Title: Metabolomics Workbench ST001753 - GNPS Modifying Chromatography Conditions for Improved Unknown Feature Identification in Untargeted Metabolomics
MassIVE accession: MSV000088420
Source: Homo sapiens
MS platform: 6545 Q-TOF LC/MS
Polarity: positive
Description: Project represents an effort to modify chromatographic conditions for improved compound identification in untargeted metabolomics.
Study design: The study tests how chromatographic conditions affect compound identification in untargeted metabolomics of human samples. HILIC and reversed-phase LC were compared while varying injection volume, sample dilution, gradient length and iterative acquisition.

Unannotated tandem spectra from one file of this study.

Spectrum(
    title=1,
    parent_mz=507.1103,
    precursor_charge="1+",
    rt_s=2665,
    productMz=[163.073,167.084,181.084,185.094,223.092,235.040,237.019,377.121,421.106,465.096],
    RelativeIntensity=[28.0,15.9,46.4,14.6,14.1,36.8,17.0,13.5,51.7,100.0]
)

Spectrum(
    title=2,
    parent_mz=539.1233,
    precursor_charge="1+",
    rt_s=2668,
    productMz=[167.085,226.998,255.031,256.035,285.073,299.026,299.122,363.251,433.131,477.117],
    RelativeIntensity=[22.8,21.5,100.0,11.7,10.5,10.2,26.6,9.2,7.3,8.7]
)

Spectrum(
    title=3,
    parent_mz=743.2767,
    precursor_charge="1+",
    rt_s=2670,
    productMz=[397.181,441.178,459.189,485.164,503.175,504.176],
    RelativeIntensity=[5.1,4.0,12.5,10.5,100.0,13.6]
)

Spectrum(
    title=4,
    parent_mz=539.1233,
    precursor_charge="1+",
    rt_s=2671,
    productMz=[167.084,168.087,227.001,253.013,255.031,285.070,299.016,299.120,391.120,477.121],
    RelativeIntensity=[40.5,9.2,12.5,7.6,100.0,5.9,6.9,35.4,8.6,15.4]
)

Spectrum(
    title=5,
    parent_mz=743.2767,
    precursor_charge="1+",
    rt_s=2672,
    productMz=[441.172,459.185,485.160,503.174,504.180],
    RelativeIntensity=[6.7,9.1,8.9,100.0,14.3]
)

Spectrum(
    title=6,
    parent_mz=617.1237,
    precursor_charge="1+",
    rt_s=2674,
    productMz=[137.014,167.085,259.994,261.003,299.138,374.021,375.025,376.016,377.020,599.251],
    RelativeIntensity=[53.0,19.8,19.1,17.3,15.9,84.6,100.0,35.8,27.7,10.7]
)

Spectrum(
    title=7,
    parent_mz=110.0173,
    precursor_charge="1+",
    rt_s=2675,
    productMz=[55.935,56.965,66.019,67.041,68.982,78.985,81.936,93.046,102.984,110.016],
    RelativeIntensity=[13.9,21.5,31.2,21.5,100.0,35.9,14.5,15.2,20.4,18.8]
)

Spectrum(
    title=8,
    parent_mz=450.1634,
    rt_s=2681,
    productMz=[56.966,121.100,136.921,177.947,185.097,235.132,257.113,275.126,329.178,409.132],
    RelativeIntensity=[16.3,13.7,100.0,41.2,14.4,14.4,14.7,14.5,15.7,39.3]
)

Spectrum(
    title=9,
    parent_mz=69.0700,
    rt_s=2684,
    productMz=[41.039,41.125,69.067],
    RelativeIntensity=[100.0,6.9,7.5]
)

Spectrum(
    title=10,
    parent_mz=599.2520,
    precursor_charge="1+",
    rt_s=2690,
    productMz=[79.055,169.088,184.072,253.132,286.139,292.119,307.143,332.194,481.092,599.247],
    RelativeIntensity=[13.1,11.3,12.6,82.9,15.7,13.3,100.0,11.5,11.7,62.8]
)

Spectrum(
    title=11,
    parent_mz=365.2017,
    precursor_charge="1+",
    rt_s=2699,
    productMz=[69.071,95.085,107.047,149.091,161.128,231.137,233.869,266.075,280.039,347.181],
    RelativeIntensity=[100.0,98.5,93.3,83.6,79.0,61.0,60.9,63.8,94.7,79.8]
)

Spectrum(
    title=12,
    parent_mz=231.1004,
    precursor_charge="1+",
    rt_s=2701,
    productMz=[55.934,95.084,112.897,121.063,140.873,158.068,159.116,170.073,175.146,185.091],
    RelativeIntensity=[28.7,26.0,41.2,39.2,23.6,36.7,36.3,68.7,32.3,100.0]
)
